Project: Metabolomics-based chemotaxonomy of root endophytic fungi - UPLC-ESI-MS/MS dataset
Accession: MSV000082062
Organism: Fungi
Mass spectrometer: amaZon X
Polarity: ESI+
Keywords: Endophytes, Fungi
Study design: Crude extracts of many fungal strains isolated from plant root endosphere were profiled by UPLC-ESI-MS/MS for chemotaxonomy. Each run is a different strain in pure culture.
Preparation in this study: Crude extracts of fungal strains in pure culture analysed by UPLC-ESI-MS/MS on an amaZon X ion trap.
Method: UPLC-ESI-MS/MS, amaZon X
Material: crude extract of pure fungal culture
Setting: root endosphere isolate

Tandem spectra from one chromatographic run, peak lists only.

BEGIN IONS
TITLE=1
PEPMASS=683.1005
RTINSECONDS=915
232.7353 999
233.0906 729
253.1834 988
291.1006 803
428.9667 841
488.4866 544
493.5075 635
660.1562 611
665.3466 735
674.4219 781
END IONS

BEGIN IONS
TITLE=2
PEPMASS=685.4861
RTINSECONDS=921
355.0459 620
384.3970 661
429.0512 999
477.9593 884
507.1159 739
515.3763 820
599.3988 572
652.3360 851
666.3452 576
667.3502 928
END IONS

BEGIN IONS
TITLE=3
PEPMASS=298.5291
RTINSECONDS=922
133.0321 532
163.1467 999
209.0841 761
212.2716 729
239.1780 849
240.1781 829
246.3030 878
249.0549 692
253.0842 942
280.2347 734
END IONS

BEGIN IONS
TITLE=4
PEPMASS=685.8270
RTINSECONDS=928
244.8030 594
349.0255 999
355.0132 964
397.1825 928
429.0176 675
516.1384 692
666.3582 669
666.7614 583
669.3285 770
672.2460 834
END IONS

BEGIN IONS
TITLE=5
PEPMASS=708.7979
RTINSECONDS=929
607.3491 321
608.3679 169
663.4135 999
663.8549 41
664.3746 390
END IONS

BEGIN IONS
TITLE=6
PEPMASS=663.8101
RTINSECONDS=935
495.2444 255
496.2805 178
497.2758 58
551.3129 805
552.2944 361
553.3031 40
607.3284 999
608.3035 288
END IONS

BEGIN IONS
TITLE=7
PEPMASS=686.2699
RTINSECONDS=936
233.1101 999
309.2523 559
423.2451 729
428.9638 863
429.2212 850
438.0535 731
475.4296 648
505.2423 777
523.2434 620
648.1161 752
END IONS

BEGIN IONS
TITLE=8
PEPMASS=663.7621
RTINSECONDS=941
495.2796 296
496.2744 149
551.3237 869
552.2651 359
607.3378 999
608.3111 283
END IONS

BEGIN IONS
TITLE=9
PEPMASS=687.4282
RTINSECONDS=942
233.1353 999
270.0254 551
290.8662 525
429.9829 681
557.3311 622
618.9307 601
632.3647 657
668.3621 755
669.3964 755
672.2985 480
END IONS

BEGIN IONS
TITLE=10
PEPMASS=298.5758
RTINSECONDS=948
111.0841 649
147.0853 999
150.1762 734
151.0918 914
167.1467 361
175.0782 683
195.1469 534
223.2405 696
268.2405 603
279.2098 472
END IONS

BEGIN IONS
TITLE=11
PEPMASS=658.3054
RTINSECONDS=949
233.1217 999
290.8492 411
309.3483 489
459.2063 561
482.1458 498
542.3577 424
626.6170 413
641.2909 471
645.6177 408
646.3922 586
END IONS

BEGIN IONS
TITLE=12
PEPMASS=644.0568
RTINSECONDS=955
233.1268 278
290.7166 164
309.1472 157
425.2039 237
616.3795 191
625.4399 164
631.1187 226
631.5719 999
631.8972 385
632.2152 255
END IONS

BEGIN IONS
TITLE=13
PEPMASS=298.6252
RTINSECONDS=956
153.1471 224
198.9198 265
219.1781 130
243.1469 255
253.2616 165
263.0589 270
279.2606 999
280.2267 178
281.1226 663
282.0534 106
END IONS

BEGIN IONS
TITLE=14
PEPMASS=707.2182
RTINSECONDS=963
233.1904 252
365.7203 279
441.2260 277
464.2219 318
551.2582 403
607.3270 559
614.3569 271
643.4165 211
663.4135 999
689.2015 218
END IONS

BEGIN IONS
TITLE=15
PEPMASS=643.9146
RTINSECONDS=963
233.0473 756
309.2983 999
349.0681 465
445.1357 561
447.2610 661
523.1932 396
563.3008 421
630.7639 407
631.5963 722
631.8946 923
END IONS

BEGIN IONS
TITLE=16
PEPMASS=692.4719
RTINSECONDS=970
233.1591 879
291.1063 503
323.3223 812
447.2624 999
484.2411 574
571.4729 485
581.0590 533
593.3925 501
621.2990 724
646.4077 972
END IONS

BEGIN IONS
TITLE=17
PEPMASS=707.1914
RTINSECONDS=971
308.7201 124
548.8042 117
551.3654 113
564.4803 106
574.2676 123
587.3445 106
607.3010 592
663.3991 999
688.4121 117
694.0236 120
END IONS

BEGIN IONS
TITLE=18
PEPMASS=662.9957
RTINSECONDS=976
233.1024 355
291.0618 202
495.2143 265
496.2452 318
551.2755 999
552.2720 379
607.3511 618
608.3289 167
614.3815 160
650.9746 550
END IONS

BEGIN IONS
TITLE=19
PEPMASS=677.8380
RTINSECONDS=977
233.1613 926
283.2238 330
291.1781 502
366.2405 332
407.0750 359
504.2181 340
541.1569 337
607.3883 364
657.3039 425
665.5220 999
END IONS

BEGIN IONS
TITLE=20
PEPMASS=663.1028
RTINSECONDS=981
233.0887 403
495.2512 457
496.3197 411
542.3477 207
551.2689 999
607.2784 653
608.3168 206
650.4670 297
650.9820 225
651.3792 210
END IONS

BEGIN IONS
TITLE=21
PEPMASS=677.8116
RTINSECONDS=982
233.1269 999
281.2119 270
299.6860 262
349.1495 557
393.2514 261
512.6802 301
607.3177 279
661.3478 353
665.4755 643
665.7220 447
END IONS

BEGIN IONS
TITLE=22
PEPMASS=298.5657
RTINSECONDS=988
133.1470 351
154.0822 381
158.1776 355
239.0529 294
246.2718 571
261.2726 701
270.2404 396
279.2408 999
280.1173 556
281.1476 319
END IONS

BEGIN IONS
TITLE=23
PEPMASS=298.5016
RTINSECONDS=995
112.9905 759
124.0321 999
174.8409 716
177.1447 742
198.9910 868
240.1469 885
251.0606 622
252.7836 743
257.0222 563
261.1127 544
END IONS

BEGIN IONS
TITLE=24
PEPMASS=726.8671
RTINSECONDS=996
327.6811 215
460.6561 147
561.3311 178
571.0853 140
614.4114 190
629.2408 138
632.3669 161
681.1082 243
681.4915 999
682.4524 381
END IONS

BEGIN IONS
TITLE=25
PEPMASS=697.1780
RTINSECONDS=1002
233.1249 672
291.1515 999
367.2766 445
415.7651 446
483.3060 537
585.2401 639
675.4189 537
681.0924 679
681.4050 837
684.5567 459
END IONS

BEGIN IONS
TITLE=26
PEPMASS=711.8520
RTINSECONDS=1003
233.1425 846
289.0267 483
377.3756 408
538.3589 470
607.3578 597
608.3676 414
613.3113 545
663.3538 538
664.3394 999
687.3815 431
END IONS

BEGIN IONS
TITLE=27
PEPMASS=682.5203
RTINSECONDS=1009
233.1607 999
291.0886 639
299.7113 450
425.2439 589
465.2311 465
483.3619 450
614.2275 509
669.5378 496
672.4172 469
674.4294 562
END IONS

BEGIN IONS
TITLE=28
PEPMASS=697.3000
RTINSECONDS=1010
233.1146 999
262.0941 357
291.1890 346
389.2021 349
445.2964 555
483.2745 341
540.3690 570
681.4246 634
684.8569 414
687.4849 405
END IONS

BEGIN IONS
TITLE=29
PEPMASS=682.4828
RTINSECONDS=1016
233.1874 999
291.1647 659
309.1237 481
373.9300 590
505.2894 546
616.3014 831
621.2870 479
670.2098 563
670.4134 467
672.2653 619
END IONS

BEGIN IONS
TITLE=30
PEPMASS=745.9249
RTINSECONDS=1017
233.1477 772
424.4801 759
498.2468 723
540.3495 743
581.2460 833
632.2543 999
714.3781 769
730.5931 955
732.2447 927
732.5377 955
END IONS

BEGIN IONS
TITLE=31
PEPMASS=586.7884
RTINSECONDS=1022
283.2726 69
372.1535 63
474.3101 711
475.3412 281
476.3515 55
530.3475 999
531.3342 329
569.3280 103
END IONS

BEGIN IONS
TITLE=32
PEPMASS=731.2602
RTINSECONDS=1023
233.1444 702
407.2252 759
424.2599 515
464.8958 522
498.3237 591
511.0948 748
535.3136 999
599.2427 529
646.3602 577
672.2716 878
END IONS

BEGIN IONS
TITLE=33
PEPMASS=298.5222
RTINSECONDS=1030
116.1157 553
133.0525 468
156.1780 366
176.1489 384
225.0745 546
238.2717 496
251.1783 524
253.1310 999
262.8187 406
268.3034 408
END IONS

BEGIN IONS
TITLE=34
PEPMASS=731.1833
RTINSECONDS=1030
233.2250 999
291.1698 499
349.1214 451
459.7003 369
476.2823 620
482.1789 331
512.1477 337
529.7107 367
621.3660 324
651.3956 424
END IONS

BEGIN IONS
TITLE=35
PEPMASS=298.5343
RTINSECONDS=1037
134.1471 261
142.9586 372
148.0842 869
197.1660 135
251.1771 310
252.8344 277
263.0519 112
268.2916 704
281.1159 999
296.3020 140
END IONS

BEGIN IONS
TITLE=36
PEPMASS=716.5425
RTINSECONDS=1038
233.1717 999
291.1789 621
349.0681 443
407.2228 463
465.1539 461
585.1694 443
598.3742 507
602.3925 493
665.3513 470
674.5076 425
END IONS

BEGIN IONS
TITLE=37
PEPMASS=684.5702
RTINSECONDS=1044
268.9662 56
285.0057 40
355.0633 216
356.0396 90
358.9177 53
359.9422 68
360.3303 44
429.0421 999
430.0196 285
431.0063 102
END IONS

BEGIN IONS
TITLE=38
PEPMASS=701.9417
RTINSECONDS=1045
233.1566 920
380.0862 733
425.2416 536
444.7144 999
483.2494 440
637.4281 430
656.3508 468
672.4556 428
674.3744 449
689.9368 437
END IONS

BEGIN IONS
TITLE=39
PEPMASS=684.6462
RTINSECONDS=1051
268.9067 58
325.0052 53
355.0646 266
356.0522 49
358.9099 53
359.8980 44
429.0396 999
430.0408 281
431.0273 105
END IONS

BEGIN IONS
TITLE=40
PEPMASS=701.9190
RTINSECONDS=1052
233.1593 755
291.1066 999
309.2218 706
348.3170 616
554.2112 648
561.2694 475
621.4583 511
622.3355 507
674.3151 601
689.5194 621
END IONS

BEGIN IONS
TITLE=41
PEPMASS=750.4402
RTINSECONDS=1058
233.1312 388
291.0657 156
407.3076 152
425.2532 190
556.2085 220
674.4460 249
704.4301 218
709.3027 999
710.3732 270
714.4316 157
END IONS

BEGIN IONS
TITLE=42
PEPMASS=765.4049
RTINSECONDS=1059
233.1429 999
291.1589 433
366.2488 486
386.4732 524
519.3145 495
557.2942 508
690.4335 573
691.3727 488
707.2415 451
748.4847 706
END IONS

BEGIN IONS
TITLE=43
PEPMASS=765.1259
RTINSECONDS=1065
233.1172 999
291.1779 725
349.1779 692
467.3881 755
491.2506 737
493.3876 780
557.2552 740
632.3224 676
743.6143 810
748.3846 904
END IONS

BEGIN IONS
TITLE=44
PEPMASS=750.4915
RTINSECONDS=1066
232.9339 42
677.3535 40
709.3576 999
710.3652 216
730.5406 63
END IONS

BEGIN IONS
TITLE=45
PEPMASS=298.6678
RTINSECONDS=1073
124.0531 597
146.8398 881
187.0460 810
241.2471 952
250.7377 654
253.2897 746
254.7907 685
275.7716 999
279.1645 751
291.8663 920
END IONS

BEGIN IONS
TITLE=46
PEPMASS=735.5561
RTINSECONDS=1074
233.1533 999
289.0619 307
291.1980 330
407.1263 290
483.0617 404
542.3948 330
581.1442 287
706.6462 430
716.3852 290
718.4820 315
END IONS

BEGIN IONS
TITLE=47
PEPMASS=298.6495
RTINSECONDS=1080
155.1155 442
185.9613 802
186.8928 501
239.0688 405
253.1905 804
261.2064 468
279.2550 999
280.3190 967
281.0177 453
294.7986 475
END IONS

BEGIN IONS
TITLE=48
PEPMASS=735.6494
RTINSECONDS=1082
425.2275 689
499.1987 658
548.2610 847
603.4156 579
657.3624 691
687.4653 691
716.1254 724
716.5411 999
717.5028 727
718.3973 646
END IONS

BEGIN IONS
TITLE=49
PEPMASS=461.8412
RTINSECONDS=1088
153.0736 196
177.1041 212
181.0639 999
182.1725 186
363.3241 107
415.2532 119
429.3228 222
441.9491 120
443.2425 383
444.0709 113
END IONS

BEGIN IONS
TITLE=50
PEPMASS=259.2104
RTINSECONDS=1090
126.0529 156
127.0011 122
173.9986 999
198.9321 91
230.2311 445
235.7679 316
239.0482 261
239.9828 83
241.8687 361
242.1230 73
END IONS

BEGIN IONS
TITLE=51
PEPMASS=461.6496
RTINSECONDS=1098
181.0672 999
182.1487 231
361.8550 262
389.8113 213
415.1477 274
426.2445 214
429.4548 299
433.8139 319
443.1773 912
444.1776 236
END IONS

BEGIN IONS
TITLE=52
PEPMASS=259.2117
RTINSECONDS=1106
145.9906 228
174.0061 999
199.9882 264
231.2740 225
235.7296 954
236.9520 483
239.0534 398
240.0687 375
240.2601 314
241.7343 349
END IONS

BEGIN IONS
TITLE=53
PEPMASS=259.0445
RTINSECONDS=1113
174.0145 999
201.0530 102
212.9485 212
230.8294 117
233.7888 186
235.8177 657
237.8428 109
239.0437 204
240.1628 125
241.7861 201
END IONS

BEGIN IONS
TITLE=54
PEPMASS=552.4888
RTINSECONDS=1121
359.8771 124
361.8889 999
490.5847 139
491.2213 155
492.3564 190
492.7435 170
493.0716 102
494.3611 135
523.4135 255
523.8372 150
END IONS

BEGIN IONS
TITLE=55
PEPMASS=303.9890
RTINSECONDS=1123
276.8207 97
278.7984 125
280.8089 999
281.7856 227
282.7953 43
283.9082 42
284.2310 42
END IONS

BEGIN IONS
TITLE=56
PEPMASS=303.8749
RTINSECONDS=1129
275.8994 55
276.8561 69
277.9342 48
278.8126 119
279.7953 111
280.7789 999
281.7904 307
282.2277 111
284.1626 41
284.9301 45
END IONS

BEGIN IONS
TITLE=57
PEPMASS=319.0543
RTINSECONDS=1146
231.0722 241
233.1651 155
249.0463 164
257.1392 188
259.1469 130
283.0824 488
299.2021 463
300.2531 281
301.1051 999
302.0847 139
END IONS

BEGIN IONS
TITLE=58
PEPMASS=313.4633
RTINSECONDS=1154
109.1460 484
171.1158 215
253.1468 279
257.1994 999
266.8966 198
275.2092 176
276.7407 261
277.8654 199
290.8969 269
295.1735 216
END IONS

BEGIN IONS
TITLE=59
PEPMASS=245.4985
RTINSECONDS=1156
120.1546 192
149.0726 358
157.0873 237
173.0198 291
183.0863 191
185.1198 999
199.0789 727
209.0751 202
216.9945 196
227.1834 683
END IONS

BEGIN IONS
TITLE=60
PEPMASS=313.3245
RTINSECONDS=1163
109.1032 500
123.1280 579
149.0653 539
163.0841 236
237.2348 216
257.2424 999
263.2109 235
275.1155 271
295.3049 383
296.1567 239
END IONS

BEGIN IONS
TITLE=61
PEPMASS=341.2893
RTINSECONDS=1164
135.1073 593
155.1852 999
243.2036 535
247.2365 674
265.0909 464
265.2888 465
267.1163 500
285.2824 963
304.3036 500
320.3032 487
END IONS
